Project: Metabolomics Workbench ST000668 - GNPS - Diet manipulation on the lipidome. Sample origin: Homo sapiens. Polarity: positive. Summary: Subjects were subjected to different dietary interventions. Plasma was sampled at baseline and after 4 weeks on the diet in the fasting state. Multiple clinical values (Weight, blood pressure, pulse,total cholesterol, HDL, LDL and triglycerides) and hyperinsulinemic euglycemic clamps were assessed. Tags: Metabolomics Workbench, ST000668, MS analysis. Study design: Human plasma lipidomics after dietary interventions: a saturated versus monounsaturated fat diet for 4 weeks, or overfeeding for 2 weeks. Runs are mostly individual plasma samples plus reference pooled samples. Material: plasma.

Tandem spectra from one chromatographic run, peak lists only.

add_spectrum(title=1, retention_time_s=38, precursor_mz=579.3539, mass=np.array([579.3469,455.1662,558.4194,456.1670,516.3291,541.3898,462.2723,416.2142,417.2159,415.2129,175.1324,498.1987,233.1740,475.1494]), I=np.array([100,93,64,43,27,26,19,12,9,7,7,4,4,4]))

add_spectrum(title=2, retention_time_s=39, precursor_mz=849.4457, mass=np.array([637.3898,579.3477,416.2144,417.2163,849.4441,433.2399,434.2426,415.2092,455.1671,418.2190,558.4178,435.2440,432.2368,119.0851,456.1671,516.3292,541.3948,120.0887,462.2740,453.1662,281.1380]), I=np.array([100,63,55,55,39,37,34,30,27,26,21,17,16,15,10,9,9,9,5,5,4]))

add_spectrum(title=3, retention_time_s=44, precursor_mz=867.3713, mass=np.array([453.1643,867.3651,454.5545,454.7196,454.0560,454.2432,454.3785,454.8790,454.4089,455.0562]), I=np.array([100,39,18,8,7,6,5,5,5,4]))

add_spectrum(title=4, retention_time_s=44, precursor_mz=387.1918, mass=np.array([331.1302,387.1927,175.0149,370.1847,314.1231,275.0669,231.0773,313.1198]), I=np.array([100,90,49,17,13,12,6,4]))

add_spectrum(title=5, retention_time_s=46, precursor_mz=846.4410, mass=np.array([415.2103,432.2374,846.4409,119.0857,281.1381]), I=np.array([100,45,19,9,7]))

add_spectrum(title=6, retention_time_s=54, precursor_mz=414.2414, mass=np.array([397.2008,119.0855,263.1275,407.1813,135.0802,407.1389,313.1199,133.0648,369.1821,247.1325,217.1223,129.0548,207.1008]), I=np.array([100,100,34,34,26,16,12,9,9,5,4,4,4]))

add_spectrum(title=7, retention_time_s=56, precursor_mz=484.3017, mass=np.array([442.2593,484.3051,457.2564,443.2589,88.1128,431.3519,467.3729,449.3608,403.3528,413.3433,397.2009,457.1676,389.3402,398.2036,161.1311,440.2685,263.1274,457.3542,443.1127,198.9885,355.2185,397.2590]), I=np.array([100,86,81,73,49,41,36,35,28,26,24,18,16,14,11,10,10,9,8,8,6,5]))

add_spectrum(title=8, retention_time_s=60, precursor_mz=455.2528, mass=np.array([321.2401,59.0625,455.2515,337.2121,365.2876,382.2925,382.3204,337.2332,239.1478,384.3567,195.1246]), I=np.array([100,48,37,32,15,13,9,7,5,4,4]))

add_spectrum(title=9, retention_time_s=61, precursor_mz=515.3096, mass=np.array([515.3099,455.1680,321.2379,59.0622,455.2549,337.2149,382.3122,455.3657]), I=np.array([100,79,48,45,34,13,5,3]))

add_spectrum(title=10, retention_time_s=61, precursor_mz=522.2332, mass=np.array([515.3112,449.1486,455.1674,393.0863,321.2395,455.2514,522.2401,505.2200,515.3661,337.2141,337.0230,260.9934]), I=np.array([100,96,44,34,22,20,19,14,14,11,9,6]))

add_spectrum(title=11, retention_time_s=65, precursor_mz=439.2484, mass=np.array([230.2475,327.0768,344.3162,119.0835,152.0577,133.0610,344.2296,344.2148,327.1056,327.1497,240.1554,157.0968,233.0265,228.0954,149.0300]), I=np.array([100,67,47,46,11,10,8,7,7,7,6,6,6,6,5]))

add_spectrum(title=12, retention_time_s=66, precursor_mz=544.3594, mass=np.array([542.3228,518.3210,184.0721,524.3092]), I=np.array([100,47,29,8]))

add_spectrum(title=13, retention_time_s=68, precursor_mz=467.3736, mass=np.array([460.2664,415.2129,397.1996,274.2729,456.2803,135.0800,263.1269,419.1811,281.1390,119.0850,133.0645,372.3081,313.1221,442.2465,442.2657,249.1100,159.1150,187.1136,369.2026]), I=np.array([100,59,43,33,24,21,19,16,14,13,12,9,8,6,6,5,5,5,5]))

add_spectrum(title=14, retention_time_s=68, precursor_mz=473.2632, mass=np.array([460.2716,59.0625,415.2098,397.1997,473.2612,274.2714,263.1299,456.2822,281.1334,442.2531,372.3075,313.1191,135.0813,419.1786,337.1696,249.1062]), I=np.array([100,92,66,51,48,34,30,21,17,16,15,13,8,8,7,6]))

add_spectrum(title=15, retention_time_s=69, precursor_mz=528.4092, mass=np.array([494.3231,184.0731,460.2696,415.2078,476.3093,397.1996,473.2602,456.2894,528.4105]), I=np.array([100,48,15,9,8,7,6,5,4]))

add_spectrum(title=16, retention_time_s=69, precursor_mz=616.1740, mass=np.array([616.1752,494.3229,184.0729,460.2667,557.1598,415.2104,473.2635,528.4092,397.1989,476.3116]), I=np.array([100,67,16,9,9,7,6,6,5,5]))

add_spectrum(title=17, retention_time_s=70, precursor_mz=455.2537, mass=np.array([59.0626,149.0230,440.3569,301.1423,279.0932,279.1607,191.0711,209.0791,455.2538,423.3471,219.0561,205.0869,133.0861,167.0302]), I=np.array([100,76,18,18,17,15,15,12,11,9,8,7,6,5]))

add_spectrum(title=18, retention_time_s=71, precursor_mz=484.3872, mass=np.array([149.0231,484.3821,301.1411,467.3632,455.2503,191.0702,279.1592,209.0803,279.0910,283.1718,423.3286,88.1140,455.1693,449.3599,219.0550,440.3534,431.3506,133.0868,413.3399,167.0334,237.0634,467.3830]), I=np.array([100,69,56,43,35,30,28,26,23,22,22,21,20,20,18,17,16,15,13,12,11,8]))

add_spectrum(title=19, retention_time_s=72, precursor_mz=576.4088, mass=np.array([568.3384,184.0725,520.3390,576.4073,550.3266]), I=np.array([100,24,23,7,6]))

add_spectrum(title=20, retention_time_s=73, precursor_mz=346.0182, mass=np.array([318.2996,149.0242,279.1611,324.2144,256.2620,300.2717,283.2618,324.2927,324.2321,279.0911,318.3295,264.2377,329.0885,317.1700,302.0337]), I=np.array([100,36,19,17,14,9,8,8,7,7,6,5,4,4,4]))

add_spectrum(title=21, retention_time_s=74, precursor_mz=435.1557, mass=np.array([397.2010,419.1826,435.1563,263.1281,207.1015,318.3004,199.1107]), I=np.array([100,44,36,18,17,6,5]))

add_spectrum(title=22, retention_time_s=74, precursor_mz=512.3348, mass=np.array([435.1567,397.2007,512.3288,419.1776,184.0735,495.3994,477.3915,419.3105,419.2513,459.3866,441.3721,431.3928,318.2982,145.1020,417.3701,435.1976]), I=np.array([100,95,76,62,17,17,12,10,8,8,8,6,5,5,4,4]))

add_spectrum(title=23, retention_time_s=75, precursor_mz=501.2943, mass=np.array([59.0625,398.2029,465.2219,398.3236,501.2908,405.1599,207.1038,208.1044,135.0806,263.1260,199.1071,172.1191,133.0655,134.0666,465.2621,429.3400,136.0866]), I=np.array([100,55,50,46,25,14,12,9,9,8,6,5,5,4,4,4,4]))

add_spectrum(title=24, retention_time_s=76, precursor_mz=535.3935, mass=np.array([526.2886,516.3054,385.2693,398.3240,465.2218,457.2307,501.2926,535.3945,398.2028,530.3501,508.2786,339.2440,516.2424,281.2473,317.2698,311.2595,264.1284,299.2544,524.6308,405.1677,530.4326,526.3292]), I=np.array([100,69,36,32,31,26,25,23,22,17,13,11,9,9,8,8,8,7,7,7,6,5]))

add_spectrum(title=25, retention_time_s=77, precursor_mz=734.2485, mass=np.array([616.1724,544.3358,566.3188,590.3184,507.2462,531.2454,558.2918,674.2253,586.4479,734.2463,499.2202,542.3185,526.3271,415.2502,590.4232]), I=np.array([100,84,83,79,43,38,35,22,21,9,8,6,5,5,4]))

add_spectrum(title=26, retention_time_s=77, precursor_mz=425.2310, mass=np.array([371.1969,133.0644,159.0190,147.1162,215.0813,371.2414,291.1546,135.0784,69.0734]), I=np.array([100,62,37,21,16,10,9,8,6]))

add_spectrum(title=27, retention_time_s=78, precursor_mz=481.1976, mass=np.array([337.2722,478.3013,371.1959,425.3445,481.1954,133.0642,460.2878,215.0805,159.0188,306.2752,219.0763,249.1140]), I=np.array([100,70,58,53,23,17,12,8,6,6,5,5]))

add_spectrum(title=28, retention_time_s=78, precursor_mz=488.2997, mass=np.array([482.3221,133.0640,337.2750,184.0730,249.1124,478.2926,371.1992,488.2985,425.3422,481.1990,119.0846,464.3122,309.1669,471.2661,231.0995,482.2023,135.0789,415.2174,482.4061,291.1611,447.3393,141.0901]), I=np.array([100,51,49,48,45,38,37,28,25,20,16,15,11,10,10,10,9,9,9,8,6,6]))

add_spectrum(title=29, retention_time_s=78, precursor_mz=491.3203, mass=np.array([482.3227,249.1111,491.3260,337.2725,133.0647,184.0728,478.2919,425.3431,488.2969,371.1961,481.1963,309.1680,482.1986,231.1025,464.3123,471.2676,488.3201,460.2823,291.1562,482.4080,481.2158,425.2489]), I=np.array([100,64,55,49,43,38,33,22,22,22,21,18,18,15,13,12,12,11,10,9,9,9]))

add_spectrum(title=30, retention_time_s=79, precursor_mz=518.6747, mass=np.array([494.3198,184.0721,482.3219,491.3246,476.3113,478.2882,481.1972]), I=np.array([100,40,18,10,9,6,6]))

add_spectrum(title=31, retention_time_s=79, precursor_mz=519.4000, mass=np.array([494.3221,184.0725,482.3206,491.3246,476.3136,488.2879,337.2740,425.3429,481.1970,478.2944]), I=np.array([100,34,15,10,9,8,8,6,6,5]))

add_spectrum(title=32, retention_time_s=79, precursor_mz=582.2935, mass=np.array([494.3213,582.2949,184.0723,520.3343,482.3224,523.2209,519.3276,491.3194,488.2921,476.3107,104.1064]), I=np.array([100,63,27,23,15,11,10,8,7,6,4]))

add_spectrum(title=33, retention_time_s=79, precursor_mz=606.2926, mass=np.array([494.3224,582.2910,523.2231,606.2960,482.3210,184.0724,520.3362,491.3196,476.3134,488.2997,519.3317,547.2214,371.2074,518.3259,478.3147,481.1925,249.1130,337.2712,478.2864]), I=np.array([100,96,20,18,17,16,16,11,9,8,7,7,5,5,5,4,4,4,4]))

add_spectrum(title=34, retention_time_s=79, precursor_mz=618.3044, mass=np.array([618.3061,582.2933,494.3218,606.2914,523.2166,482.3184,558.2793,184.0720,520.3373,491.3317,476.3110,518.3217,502.2537,481.2023,519.3206,473.2015,547.2166,104.1073,337.2055,488.3032]), I=np.array([100,79,76,26,20,16,14,12,11,8,7,6,5,5,4,4,3,3,3,3]))

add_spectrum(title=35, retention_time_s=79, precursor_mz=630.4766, mass=np.array([618.3055,582.2935,494.3224,618.1772,558.2842,630.4762,606.2928,523.2150,520.3355,502.2586,184.0730,491.3185,488.3004,337.2036,473.1902,482.3151,547.2210,499.2156]), I=np.array([100,66,58,27,22,18,16,12,11,8,7,6,6,6,5,5,4,4]))

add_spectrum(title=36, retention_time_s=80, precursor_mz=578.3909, mass=np.array([520.3388,184.0730,502.3258,578.3903]), I=np.array([100,42,11,6]))

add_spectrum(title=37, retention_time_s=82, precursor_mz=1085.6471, mass=np.array([1085.6531,1061.6530,542.3203,566.3200,1039.6691]), I=np.array([100,84,21,7,5]))

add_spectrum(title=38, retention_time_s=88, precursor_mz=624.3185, mass=np.array([566.3198,507.2480,542.3195,624.3188,483.2448]), I=np.array([100,49,12,7,5]))

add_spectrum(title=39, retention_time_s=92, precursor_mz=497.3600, mass=np.array([184.0732,185.0760,479.3312]), I=np.array([100,26,8]))

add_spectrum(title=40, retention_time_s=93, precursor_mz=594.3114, mass=np.array([497.3423,184.0728,594.3078,185.0760,479.3311]), I=np.array([100,31,24,9,5]))

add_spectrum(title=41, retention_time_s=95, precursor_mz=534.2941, mass=np.array([521.3405,534.2936,518.3199,459.2457,184.0717,475.2200,503.3289,313.2739,185.0760]), I=np.array([100,80,71,37,19,13,9,6,5]))

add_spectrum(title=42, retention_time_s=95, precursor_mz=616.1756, mass=np.array([568.3344,616.1752,556.4372,509.2610,546.3521,371.2281,521.4143,557.1625,539.4142]), I=np.array([100,76,75,46,36,22,8,7,6]))

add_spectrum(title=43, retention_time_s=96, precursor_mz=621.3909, mass=np.array([616.1746,568.3352,556.4406,509.2600,621.3925,546.3538,557.1603,371.2256,521.4165,616.4606]), I=np.array([100,70,50,32,31,24,21,13,7,4]))

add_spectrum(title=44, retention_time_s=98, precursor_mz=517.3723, mass=np.array([517.3708,496.3377,184.0733,478.3282,313.2733,124.9997,459.2487]), I=np.array([100,26,25,8,3,2,1]))

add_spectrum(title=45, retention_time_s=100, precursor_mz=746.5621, mass=np.array([512.4156,746.5620,327.2010,495.3890,547.3328,177.1120,133.0857]), I=np.array([100,61,41,10,9,6,5]))

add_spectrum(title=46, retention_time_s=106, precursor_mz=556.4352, mass=np.array([556.4415,473.3445,371.2275,498.3448,539.4169,133.0858,177.1122,521.4198,497.3411]), I=np.array([100,47,31,11,9,7,5,4,3]))

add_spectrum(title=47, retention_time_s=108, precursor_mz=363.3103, mass=np.array([195.1216,321.2277,133.0876,302.0186,339.2381,279.0066,303.1860,159.1153,151.1002,263.0951,142.0491,251.0506,89.0578]), I=np.array([100,39,21,11,7,6,5,5,4,4,4,4,4]))

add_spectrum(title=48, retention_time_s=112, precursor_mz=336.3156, mass=np.array([151.0955,298.2703,336.3176,133.0864,89.0608,319.3008]), I=np.array([100,26,15,12,10,7]))

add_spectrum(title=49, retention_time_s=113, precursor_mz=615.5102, mass=np.array([544.3351,485.2610,560.3080,416.2555,415.2510,133.0852,177.1112,598.4572,501.2352,522.3522,532.3337,134.0882,89.0602]), I=np.array([100,55,50,46,34,17,9,8,7,7,5,4,4]))

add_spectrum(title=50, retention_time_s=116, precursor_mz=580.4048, mass=np.array([522.3545,570.4550,572.3687,572.4621,184.0718,371.2274,580.4059,504.3442,373.2333,372.2311]), I=np.array([100,61,33,30,24,14,13,6,5,4]))

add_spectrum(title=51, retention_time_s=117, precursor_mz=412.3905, mass=np.array([59.0624,325.2090,412.3929,325.2350]), I=np.array([100,51,18,8]))

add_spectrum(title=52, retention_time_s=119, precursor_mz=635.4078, mass=np.array([575.4107,635.4079,526.4290,327.2007]), I=np.array([100,32,23,5]))

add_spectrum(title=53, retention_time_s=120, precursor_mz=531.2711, mass=np.array([482.4029,482.3594,502.3236,283.1747,443.2532,465.3763,119.0850,531.2747,502.2860,449.3613,177.1122]), I=np.array([100,67,61,53,30,20,13,13,6,4,4]))

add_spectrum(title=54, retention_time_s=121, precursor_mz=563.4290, mass=np.array([531.3850,482.4023,563.4241,502.3250,482.3598,283.1744,443.2505]), I=np.array([100,17,16,11,9,7,5]))

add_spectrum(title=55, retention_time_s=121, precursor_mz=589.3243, mass=np.array([531.3848,589.3251,563.4265,482.4022,59.0625,502.3266,482.3561,283.1790,339.2487,443.2513,531.2693]), I=np.array([100,43,36,21,14,12,9,9,7,6,5]))

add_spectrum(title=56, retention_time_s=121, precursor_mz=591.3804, mass=np.array([591.3833,531.3843,589.3236,563.4244,482.4019,589.4410,502.3216,482.3577,589.4692,339.2522,443.2501,574.4510,59.0626,465.3690]), I=np.array([100,83,78,31,17,16,10,9,8,6,5,4,4,3]))

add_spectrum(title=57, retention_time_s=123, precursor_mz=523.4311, mass=np.array([510.3535,184.0728,492.3419,505.3459,185.0754,327.2875,124.9994]), I=np.array([100,84,20,10,8,5,5]))

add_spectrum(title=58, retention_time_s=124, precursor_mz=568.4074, mass=np.array([532.3365,510.3546,473.2633,184.0727,568.4071,327.2881]), I=np.array([100,72,58,11,8,5]))

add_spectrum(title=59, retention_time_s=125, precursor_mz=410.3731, mass=np.array([59.0633,352.3210,335.2953,353.1850,353.3239,410.3735,137.1270,159.0189,317.2804,151.1490,336.3125,179.1402,163.1603,336.2948,318.2720,251.2078,161.1299,353.2996]), I=np.array([100,99,84,73,54,30,16,13,12,10,10,9,9,9,7,7,6,6]))

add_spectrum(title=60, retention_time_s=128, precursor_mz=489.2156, mass=np.array([443.3333,377.0909,433.1513,438.3775,239.1480,489.2166,321.0273,421.3500,147.0202]), I=np.array([100,34,28,27,22,22,13,12,5]))

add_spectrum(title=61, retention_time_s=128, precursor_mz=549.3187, mass=np.array([532.2775,119.0861,120.0892,489.2152,377.0908,398.2046,133.0647,263.1277,433.1536]), I=np.array([100,22,9,7,7,6,5,4,4]))

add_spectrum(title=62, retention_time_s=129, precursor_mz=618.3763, mass=np.array([618.3769,532.2773,88.1131,549.3023,398.2030,263.1276,119.0854]), I=np.array([100,92,29,15,5,5,4]))

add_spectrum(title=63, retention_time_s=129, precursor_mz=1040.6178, mass=np.array([510.3549,760.5769,1040.6207,618.3763]), I=np.array([100,23,17,5]))
